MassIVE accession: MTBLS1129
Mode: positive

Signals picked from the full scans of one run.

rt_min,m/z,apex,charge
2.73,583.499,5.0e3,-
2.73,640.328,4.8e3,2
2.73,535.279,4.5e3,2
2.73,511.758,3.9e3,2
2.73,320.723,6.8e3,2
2.73,578.802,6.7e3,2
2.73,553.295,4.7e3,-
2.73,573.302,4.1e3,2
2.74,491.931,1.3e4,3
2.74,737.388,6.5e3,2
2.74,556.293,7.0e3,3
2.74,478.990,4.4e3,-
2.74,530.307,4.2e3,2
2.74,506.267,4.1e3,2
2.75,478.236,1.8e4,2
2.75,478.487,1.7e4,-
2.75,637.312,9.0e3,3
2.75,556.299,7.3e3,3
2.75,400.585,6.1e3,3
2.75,215.092,4.3e3,-
2.75,432.280,4.3e4,1
2.75,437.236,2.7e4,1
2.75,538.785,1.2e4,2
2.75,415.252,1.0e4,-
2.75,278.116,6.4e3,-
2.76,300.199,7.9e3,2
2.76,539.031,7.2e3,-
2.76,263.138,3.9e3,-
2.76,599.389,2.4e4,1
2.76,343.540,6.0e3,3
2.76,360.236,4.0e3,-
2.77,343.130,1.7e4,-
2.77,525.866,9.4e3,-
2.77,526.066,8.3e3,-
2.77,525.665,6.5e3,-
2.77,657.079,6.4e3,2
2.77,656.832,4.5e3,2
2.78,492.650,8.2e3,-
2.78,492.449,6.9e3,-
2.78,526.269,5.1e3,-
2.78,456.485,5.1e3,-
2.78,507.936,3.9e3,3
2.78,397.227,9.0e3,2
2.78,492.849,6.4e3,-
2.78,615.559,6.1e3,2
2.78,456.235,6.0e3,2
2.78,615.313,5.1e3,2
2.79,442.927,1.9e4,3
2.79,248.223,1.3e4,-
2.79,663.884,1.1e4,2
2.79,455.578,3.9e3,-
2.80,420.763,4.1e3,2
2.80,609.295,4.9e4,1
2.80,305.151,2.2e4,2
2.81,462.255,2.6e4,1
2.81,250.605,6.3e3,-
2.81,447.597,4.2e3,3
2.82,695.040,5.1e3,3
2.83,521.781,4.4e3,2
2.83,481.261,2.3e4,1
2.84,476.305,4.4e4,1
2.84,459.281,6.4e3,-
2.84,272.933,8.3e3,-
2.85,645.313,6.9e3,2
2.85,257.979,8.3e3,-
2.85,379.536,4.0e3,3
2.86,538.282,9.2e3,2
2.86,454.246,4.0e3,3
2.86,590.305,3.9e3,2
2.86,538.528,1.1e4,-
2.86,847.898,8.8e3,2
2.87,578.254,9.4e3,3
2.87,434.195,7.7e3,-
2.87,554.263,4.2e3,3
2.87,717.704,3.9e3,3
2.87,594.612,3.9e3,3
2.87,519.300,3.8e3,3
2.87,433.944,7.6e3,2
2.88,393.201,2.4e4,2
2.88,393.452,2.0e4,-
2.88,523.932,1.4e4,3
2.88,501.604,6.5e3,3
2.88,539.782,5.6e3,1
2.88,393.957,4.0e3,-
2.88,516.309,3.8e3,-
2.89,499.594,3.8e3,3
2.89,577.552,4.9e3,2
2.89,821.922,4.1e3,2
2.90,681.377,6.4e3,2
2.90,637.872,4.4e3,2
2.90,681.384,5.0e3,2
2.91,520.332,4.0e4,-
2.91,525.287,2.0e4,1
2.91,462.746,6.0e3,2
2.91,503.304,4.1e3,-
2.91,445.257,3.8e3,-
2.93,471.009,1.1e4,2
2.93,572.814,6.5e3,-
2.93,583.797,3.8e3,2
2.93,471.259,1.1e4,-
2.93,627.674,6.5e3,3
2.94,564.320,2.3e4,2
2.94,419.718,6.5e3,2
2.94,304.213,3.9e3,-
2.94,514.801,4.4e3,2
2.95,400.242,1.1e4,3
2.95,610.842,7.2e3,-
2.95,599.843,3.2e4,2
2.95,412.882,5.2e3,3
2.95,618.820,3.8e3,2
2.96,571.331,6.4e3,2
2.96,231.910,5.4e3,-
2.97,564.358,3.5e4,1
2.97,569.312,1.3e4,-
2.97,606.845,7.1e3,2
2.98,276.126,5.5e3,-
2.99,441.297,7.8e3,2
2.99,611.971,5.3e3,3
2.99,90.526,4.1e3,-
3.00,459.232,1.2e4,2
3.00,459.478,1.1e4,-
3.00,437.251,4.6e3,2
3.00,553.299,3.8e3,2
3.01,783.357,1.0e4,-
3.02,280.098,7.9e3,-
3.02,88.023,7.8e3,-
3.02,231.908,6.6e3,-
3.02,239.966,9.7e3,-
3.02,496.277,6.6e3,3
3.02,508.026,6.4e3,2
3.02,539.961,6.4e3,3
3.02,556.324,5.2e3,2
3.03,783.854,2.3e4,2
3.03,563.535,7.0e3,-
3.03,507.774,6.5e3,2
3.03,563.286,6.2e3,2
3.03,608.385,2.6e4,1
3.03,613.340,1.0e4,1
3.03,535.559,8.0e3,3
3.03,652.026,7.6e3,3
3.05,478.295,6.3e3,2
3.05,646.842,6.0e3,2
3.05,418.730,5.7e3,2
3.06,520.267,6.9e3,3
3.06,719.378,4.1e3,3
3.07,258.215,2.9e4,2
3.07,515.421,1.7e4,1
3.07,540.040,1.2e4,-
3.07,539.792,1.0e4,2
3.07,502.773,4.5e3,2
3.09,491.941,9.4e3,3
3.09,427.733,7.0e3,-
3.09,556.989,4.3e4,3
3.09,652.411,2.0e4,1
3.09,834.978,1.3e4,2
3.09,569.639,9.1e3,3
3.09,657.365,8.1e3,-
3.09,427.481,7.7e3,2
3.09,491.257,4.5e3,3
3.11,539.298,1.1e4,3
3.11,459.749,4.5e3,2
3.11,808.442,3.9e3,2
3.11,726.339,3.7e4,2
3.12,243.206,2.5e4,1
3.12,497.212,9.1e3,3
3.12,451.218,7.2e3,1
3.12,633.320,7.7e3,2
3.12,536.055,6.6e3,-
3.12,552.304,4.5e3,2
3.13,470.761,1.9e4,2
3.13,422.552,9.8e3,-
3.13,614.349,9.7e3,2
3.13,513.813,7.5e3,2
3.13,535.805,6.0e3,2
3.13,714.070,4.6e3,3
3.13,655.887,5.3e3,2
3.14,273.166,1.6e4,1
3.14,696.436,1.5e4,1
3.14,701.387,5.5e3,-
3.15,217.107,6.4e3,-
3.16,239.088,1.9e4,-
3.16,904.886,1.6e4,2
3.16,229.142,1.1e4,-
3.16,616.244,8.5e3,3
3.16,923.855,5.8e3,2
3.17,572.834,6.0e3,2
3.17,358.712,5.7e3,2
3.18,241.105,9.6e3,-
3.18,781.734,3.8e3,3
3.19,740.462,1.2e4,1
3.19,745.415,4.4e3,-
3.19,370.736,4.1e3,2
3.19,282.907,3.8e3,-
3.21,503.787,4.9e3,2
3.22,430.242,1.7e4,1
3.22,503.535,4.1e3,2
3.23,165.046,4.5e3,-
3.23,553.675,3.8e3,-
3.23,784.485,9.8e3,1
3.23,401.261,4.5e3,-
3.23,392.748,4.3e3,-
3.23,789.437,4.0e3,-
3.25,411.003,6.1e3,1
3.26,339.047,2.6e4,1
3.26,450.040,1.8e4,1
3.26,215.050,1.4e4,-
3.26,472.023,9.6e3,1
3.26,367.040,4.3e3,-
3.26,622.348,2.8e4,2
3.26,633.335,1.1e4,2
3.26,641.322,1.0e4,2
3.26,427.884,7.6e3,3
3.27,259.203,1.1e4,1
3.27,828.509,8.1e3,1
3.27,828.519,7.8e3,1
3.27,423.274,6.4e3,2
3.27,414.762,5.4e3,2
3.27,833.469,3.8e3,-
3.28,553.531,4.4e3,2
3.28,203.063,7.3e3,-
3.28,553.783,5.4e3,2
3.29,671.375,4.6e3,3
3.30,671.367,5.7e3,3
3.30,299.111,3.3e4,1
3.30,315.077,4.3e3,-
3.31,406.653,5.8e3,2
3.31,445.288,8.7e3,2
3.31,872.539,7.2e3,1
3.31,736.379,5.2e3,2
3.31,436.775,4.8e3,2
3.32,830.590,1.3e4,-
3.32,285.131,9.6e3,-
3.33,846.065,2.1e4,-
3.33,185.114,1.1e4,-
3.33,779.613,1.0e4,-
3.33,767.007,8.7e3,-
3.33,779.797,7.1e3,-
3.33,857.572,7.0e3,-
3.33,952.523,6.2e3,-
3.33,996.508,6.0e3,-
3.33,659.826,5.7e3,-
3.33,769.701,5.4e3,-
3.33,712.370,4.5e3,-
3.33,769.153,3.3e4,-
3.33,769.334,2.6e4,-
3.33,705.309,2.3e4,-
3.33,845.966,2.2e4,-
3.33,846.169,1.8e4,-
3.33,769.522,1.3e4,-
3.33,766.856,1.2e4,-
3.33,705.476,1.2e4,-
3.33,712.010,9.9e3,-
3.33,857.471,8.9e3,-
3.33,714.729,8.5e3,-
3.33,651.211,8.3e3,-
3.33,714.892,6.6e3,-
3.33,952.632,5.6e3,-
3.33,996.607,5.5e3,-
3.33,767.163,4.0e3,-
3.34,705.226,2.9e4,-
3.34,705.391,1.8e4,-
3.34,939.851,1.3e4,-
3.34,939.739,1.1e4,3
3.34,712.083,1.1e4,-
3.34,830.758,8.4e3,-
3.34,705.559,8.1e3,-
3.34,712.225,7.9e3,-
3.34,257.975,6.8e3,-
3.34,846.469,5.9e3,-
3.34,830.921,4.4e3,-
3.34,996.809,4.0e3,-
3.34,705.142,2.7e4,-
3.34,712.152,9.8e3,-
3.34,906.099,8.4e3,-
3.34,939.625,6.8e3,3
3.34,712.294,5.4e3,-
3.34,952.408,4.3e3,3
3.35,467.301,1.0e4,2
3.35,940.180,7.4e3,-
3.35,916.567,6.3e3,1
3.35,469.777,3.8e3,2
3.35,240.150,1.4e4,-
3.35,895.628,5.0e3,-
3.35,458.790,4.5e3,2
3.35,895.823,4.4e3,-
3.35,746.518,4.1e3,3
3.35,895.422,4.1e3,-
3.36,857.674,4.7e3,-
3.36,703.269,9.7e3,3
3.36,527.954,6.2e3,2
3.37,690.620,6.9e3,3
3.37,527.703,5.0e3,2
3.37,594.295,3.9e3,2
3.37,594.546,5.3e3,2
3.37,952.853,3.9e3,-
3.38,489.317,1.3e4,2
3.38,960.592,5.1e3,1
3.38,480.799,4.7e3,2
3.38,491.791,4.6e3,2
3.39,489.312,1.1e4,2
3.39,830.351,4.3e3,-
3.39,272.933,8.9e3,-
3.41,991.127,1.8e4,-
3.41,991.499,1.3e4,-
3.41,933.294,7.8e3,-
3.41,513.806,5.6e3,2
3.42,933.065,1.9e4,-
3.42,511.328,1.7e4,2
3.42,991.372,1.6e4,-
3.42,933.176,1.1e4,-
3.42,881.443,6.3e3,-
3.42,502.815,4.1e3,2
3.43,203.063,8.1e3,-
3.44,842.402,5.2e3,-
3.44,535.815,5.0e3,2
3.44,842.599,4.9e3,-
3.44,873.941,7.5e3,2
3.44,842.392,4.1e3,-
3.44,524.826,3.9e3,2
3.45,533.341,1.8e4,2
3.46,769.621,4.7e3,-
3.46,615.498,4.3e3,1
3.46,615.702,7.5e3,-
3.46,615.901,7.1e3,-
3.46,616.101,4.3e3,-
3.46,769.373,4.1e3,2
3.47,555.353,2.0e4,2
3.47,557.831,6.8e3,2
3.48,835.004,6.7e3,-
3.48,834.606,4.8e3,-
3.48,546.842,4.0e3,2
3.48,304.249,1.0e4,1
3.48,720.793,6.8e3,2
3.48,701.819,5.7e3,2
3.48,834.417,5.1e3,-
3.49,775.498,4.3e3,-
3.50,579.846,6.3e3,2
3.50,577.368,2.1e4,2
3.50,331.210,8.3e3,1
3.50,568.854,4.4e3,2
3.50,199.188,3.9e3,-
3.51,98.985,5.2e3,-
3.52,215.923,3.5e4,-
3.52,198.940,1.4e4,-
3.52,318.880,1.0e4,-
3.52,194.154,1.0e4,-
3.52,188.919,9.9e3,-
3.52,231.911,8.2e3,-
3.52,280.098,7.2e3,-
3.52,101.951,6.8e3,-
3.52,185.022,6.5e3,-
3.53,599.379,2.2e4,2
3.54,882.887,3.3e4,2
3.54,601.580,1.6e4,3
3.54,171.149,1.4e4,1
3.54,901.864,9.4e3,2
3.54,893.880,6.6e3,2
3.54,614.227,4.3e3,3
3.55,712.048,1.0e4,3
3.55,623.871,5.6e3,2
3.55,679.356,4.7e3,2
3.55,282.907,3.9e3,-
3.55,621.393,2.1e4,2
3.55,257.975,6.7e3,-
3.56,648.767,1.2e4,2
3.56,629.792,5.4e3,2
3.56,976.476,4.5e3,2
3.56,976.729,4.2e3,-
3.57,257.979,6.6e3,-
3.57,643.405,1.9e4,2
3.57,645.881,6.0e3,2
3.57,608.305,5.0e3,3
3.60,665.418,1.8e4,2
3.60,667.895,5.8e3,2
3.60,449.625,5.0e3,3
3.60,706.870,5.5e4,2
3.60,714.856,4.9e4,2
3.60,476.908,3.7e4,3
3.60,613.342,3.4e4,2
3.60,725.844,1.7e4,2
3.60,733.826,1.4e4,2
3.60,717.863,1.1e4,2
3.60,736.835,8.3e3,1
3.60,489.556,7.5e3,3
3.60,471.580,6.3e3,3
3.60,563.810,4.3e3,2
3.60,728.850,3.9e3,2
3.61,697.381,7.8e3,-
3.61,998.500,7.5e3,-
3.61,832.078,4.4e3,3
3.61,832.252,4.2e3,-
3.61,236.168,5.8e3,-
3.61,998.302,5.0e3,-
3.61,998.700,4.5e3,-
3.61,998.096,3.8e3,1
3.62,687.431,1.9e4,2
3.62,832.089,4.8e3,3
3.62,458.626,4.3e3,3
3.62,149.060,1.7e4,1
3.62,464.299,6.6e3,3
